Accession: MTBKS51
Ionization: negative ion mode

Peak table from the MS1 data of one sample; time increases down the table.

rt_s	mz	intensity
696	176.843	6.1e0
697	125.875	2.8e1
697	137.008	2.4e1
697	146.940	1.2e1
698	118.993	7.0e0
699	162.838	1.6e1
699	197.813	1.6e1
699	162.987	8.1e0
699	161.855	9.1e0
699	186.876	5.5e0
700	100.933	3.7e1
700	559.324	8.1e0
700	262.856	7.1e0
700	103.919	9.4e0
700	174.831	6.1e0
701	146.936	1.5e1
701	172.866	1.4e1
701	216.850	1.2e1
702	297.150	3.5e1
702	160.842	1.8e1
703	125.875	2.6e1
703	118.932	1.5e1
703	145.930	1.3e1
703	103.926	1.2e1
703	164.833	6.1e0
704	199.853	2.0e1
704	136.893	1.6e1
704	200.860	1.2e1
705	195.814	1.4e1
705	122.895	6.1e0
705	144.920	1.7e1
705	485.283	1.5e1
705	112.986	9.1e0
705	218.861	7.1e0
705	123.902	6.1e0
706	197.811	2.2e1
706	153.872	7.1e0
706	162.986	1.0e1
707	114.935	1.9e1
707	637.150	5.1e0
708	103.919	1.4e1
708	168.836	1.0e1
708	306.752	6.1e0
708	170.832	1.2e1
709	146.941	1.5e1
709	145.934	1.1e1
709	102.947	2.2e1
709	191.853	5.1e0
710	199.854	2.3e1
710	207.830	1.0e1
710	218.864	7.1e0
710	129.864	3.0e0
710	172.869	1.2e1
711	117.929	3.3e1
711	102.949	1.7e1
712	162.839	1.3e1
712	123.899	7.4e0
712	298.147	4.6e0
713	405.262	1.6e1
713	112.987	1.0e1
713	293.177	8.1e0
714	128.928	7.1e0
714	119.909	4.1e0
714	101.934	1.2e1
714	174.836	6.8e0
714	496.716	3.0e0
715	125.929	2.1e1
715	164.832	9.1e0
716	134.896	3.0e1
716	297.154	2.3e1
716	114.933	1.5e1
716	178.977	1.1e1
716	102.947	2.3e1
716	485.279	2.2e1
716	125.876	2.2e1
716	169.881	7.1e0
717	176.858	5.1e0
717	199.850	2.0e1
717	129.870	5.1e0
717	126.936	4.1e0
719	162.983	1.5e1
720	118.931	1.5e1
720	172.867	1.4e1
720	197.859	7.6e0
721	153.872	9.1e0
721	199.855	2.1e1
721	176.847	7.1e0
722	297.158	9.6e0
722	118.992	9.1e0
724	174.867	2.2e1
724	113.928	9.1e0
724	217.864	8.1e0
724	136.896	1.2e1
725	127.869	1.5e1
725	206.977	1.2e1
725	180.863	8.2e0
725	127.874	1.2e1
726	114.938	2.1e1
726	172.855	1.8e1
726	125.872	2.6e1
726	272.791	1.6e1
726	160.845	1.5e1
726	200.852	1.3e1
726	325.184	7.1e0
727	265.156	1.2e1
727	123.903	1.0e1
727	199.798	6.1e0
727	421.216	3.0e0
728	311.170	1.6e1
728	144.917	1.4e1
729	182.885	3.0e0
729	125.928	2.6e1
729	170.834	1.9e1
730	199.850	2.4e1
730	160.841	1.9e1
730	172.864	1.3e1
730	217.866	1.2e1
730	183.011	1.0e1
730	279.166	4.2e0
730	405.263	1.8e1
730	208.833	6.1e0
730	118.990	5.8e0
731	265.145	1.4e1
731	216.857	1.2e1
731	141.868	1.1e1
731	125.878	2.4e1
731	162.843	1.6e1
731	174.866	1.5e1
731	168.836	9.1e0
731	118.900	8.1e0
732	118.931	1.4e1
732	162.986	1.1e1
732	311.175	2.0e1
733	134.896	2.8e1
733	485.280	1.7e1
733	163.862	9.1e0
734	101.934	1.1e1
734	170.835	1.6e1
735	162.983	9.1e0
735	112.992	6.9e0
735	159.874	6.1e0
736	197.857	9.1e0
736	172.835	1.5e1
736	168.840	1.0e1
736	287.782	6.7e0
737	173.868	9.1e0
737	103.921	9.1e0
737	122.895	5.1e0
737	141.926	5.1e0
738	127.872	1.3e1
739	123.907	9.6e0
739	171.881	7.3e0
740	162.841	1.7e1
740	172.828	1.4e1
740	183.009	6.1e0
740	124.894	4.1e0
741	102.949	2.6e1
742	511.962	2.5e1
742	513.962	1.9e1
742	103.921	9.4e0
742	162.985	8.1e0
742	197.808	1.7e1
743	197.856	6.1e0
743	387.705	3.0e0
743	144.922	2.2e1
745	493.984	4.1e0
745	199.853	2.2e1
746	206.972	1.2e1
746	272.789	1.1e1
746	344.862	1.0e1
746	134.986	8.5e0
746	532.013	8.1e0
747	125.877	2.3e1
747	200.857	1.8e1
747	159.870	1.3e1
747	112.988	9.1e0
748	137.009	2.8e1
748	135.899	5.1e0
748	174.867	1.5e1
749	125.930	1.7e1
749	160.843	1.4e1
749	273.789	4.9e0
750	170.828	1.2e1
750	113.925	8.1e0
751	117.930	3.4e1
751	125.869	1.3e1
751	172.826	8.1e0
752	118.926	1.6e1
752	112.990	8.1e0
752	118.989	4.2e0
752	405.270	1.9e1
753	137.009	2.7e1
753	197.812	1.6e1
753	118.931	1.4e1
753	146.940	1.1e1
753	155.877	5.1e0
754	511.957	1.7e1
754	521.983	9.9e0
754	241.801	5.1e0
754	103.917	9.2e0
755	136.889	1.4e1
755	201.858	8.1e0
755	195.804	7.1e0
755	234.818	6.4e0
755	188.865	3.0e0
756	172.831	1.8e1
756	162.834	1.0e1
756	197.810	1.7e1
756	344.862	6.1e0
756	165.860	5.1e0
757	445.232	1.9e1
757	279.169	8.1e0
758	102.945	1.7e1
758	174.865	1.7e1
758	127.871	1.4e1
758	270.869	6.1e0
758	405.276	1.7e1
758	113.928	8.1e0
759	485.284	3.7e1
759	102.950	2.1e1
759	197.802	1.6e1
759	162.843	1.4e1
759	162.982	9.1e0
759	126.931	4.1e0
759	125.931	2.0e1
759	183.017	9.1e0
759	503.085	7.1e0
759	103.919	5.6e0
760	198.864	6.1e0
760	207.838	5.1e0
760	475.799	4.1e0
761	155.868	8.1e0
761	125.872	1.4e1
761	183.857	7.1e0
762	102.947	2.4e1
763	137.011	2.6e1
763	123.903	7.1e0
763	142.944	5.1e0
763	513.955	1.4e1
763	512.952	9.1e0
764	170.834	1.7e1
764	164.835	8.1e0
764	533.027	3.0e0
764	118.992	9.1e0
764	206.830	8.8e0
764	475.799	4.1e0
765	199.852	1.7e1
765	195.808	1.3e1
766	173.869	1.1e1
766	118.926	1.0e1
766	141.866	7.0e0
766	179.839	3.0e0
766	160.846	1.4e1
766	134.990	6.3e0
766	487.019	5.1e0
767	137.006	2.5e1
767	159.866	1.2e1
767	187.852	8.1e0
767	157.869	6.1e0
768	200.857	1.6e1
768	128.930	5.1e0
768	465.312	6.1e0
769	112.984	1.2e1
769	101.930	1.2e1
769	178.975	6.1e0
769	144.919	1.8e1
769	155.865	5.1e0
770	172.830	1.4e1
770	195.806	1.3e1
770	174.833	5.1e0
771	127.868	1.2e1
771	146.937	1.2e1
772	125.931	1.6e1
773	309.178	3.0e1
773	164.841	1.4e1
773	172.869	1.4e1
773	168.839	8.1e0
774	486.276	1.9e1
774	518.970	1.0e1
774	180.857	5.1e0
774	114.932	1.5e1
774	353.204	1.1e1
774	206.972	1.0e1
774	113.925	6.1e0
775	114.936	2.3e1
775	263.165	1.7e1
775	174.866	1.6e1
776	312.167	1.3e1
776	134.986	8.1e0
776	313.171	6.1e0
776	135.907	7.1e0
777	103.921	8.1e0
777	187.848	6.1e0
777	290.784	6.1e0
778	195.815	1.1e1
778	197.865	6.1e0
779	170.834	2.6e1
779	128.927	8.5e0
779	421.252	6.1e0
779	771.473	3.0e0
780	189.855	1.0e1
780	210.818	7.1e0
780	234.819	7.1e0
780	103.914	5.8e0
781	111.935	3.0e0
781	137.012	2.6e1
781	114.937	1.8e1
782	272.784	1.1e1
782	188.858	6.1e0
782	405.265	2.6e1
782	102.947	2.3e1
782	199.846	2.2e1
782	312.175	1.4e1
782	1370.200	3.0e0
783	135.899	6.1e0
783	199.795	5.1e0
783	118.928	1.7e1
783	182.864	9.1e0
784	114.934	2.0e1
784	200.848	1.3e1
784	129.876	3.0e0
784	144.926	1.8e1
784	155.866	6.1e0
785	145.925	6.1e0
785	217.865	4.1e0
785	118.998	6.1e0
786	161.861	1.3e1
786	264.165	5.1e0
786	288.788	4.1e0
787	200.854	1.9e1
787	518.959	8.1e0
787	103.918	6.1e0
787	160.840	9.1e0
787	141.867	6.1e0
788	197.811	1.1e1
788	123.902	5.6e0
789	208.824	8.1e0
789	180.852	6.1e0
789	174.829	1.1e1
789	293.184	8.1e0
789	141.867	6.1e0
790	137.010	2.4e1
790	299.267	7.1e0
790	103.923	5.9e0
790	637.178	5.3e0
790	173.872	1.1e1
791	405.266	2.3e1
791	309.169	2.0e1
791	128.929	8.1e0
791	119.904	5.1e0
791	183.858	5.1e0
792	270.863	1.1e1
792	127.873	6.4e0
792	104.928	4.1e0
792	155.868	8.1e0
792	206.821	7.8e0
793	136.891	2.1e1
793	113.926	1.2e1
794	174.863	1.7e1
794	134.981	3.0e0
794	101.936	1.0e1
795	199.853	2.7e1
795	125.928	2.1e1
795	161.867	1.0e1
796	170.842	2.7e1
796	183.010	8.1e0
797	405.259	2.1e1
797	137.008	2.2e1
798	206.973	1.3e1
798	182.862	6.1e0
798	184.858	6.1e0
798	306.751	5.1e0
798	144.923	1.7e1
798	146.935	1.1e1
798	162.833	7.6e0
799	176.862	1.1e1
799	129.931	7.1e0
799	118.994	6.1e0
799	114.932	1.8e1
799	344.871	7.1e0
799	141.926	4.1e0
800	162.985	8.1e0
800	183.016	6.1e0
801	405.271	2.4e1
801	128.926	7.6e0
801	178.983	7.1e0
801	368.972	5.1e0
802	144.921	1.7e1
802	162.980	9.4e0
802	293.180	1.3e1
803	199.853	3.2e1
803	127.872	5.1e0
805	200.856	2.3e1
805	173.870	8.1e0
805	153.876	7.1e0
806	180.859	8.1e0
806	102.951	1.6e1
806	312.174	8.1e0
807	101.938	1.2e1
807	299.255	6.1e0
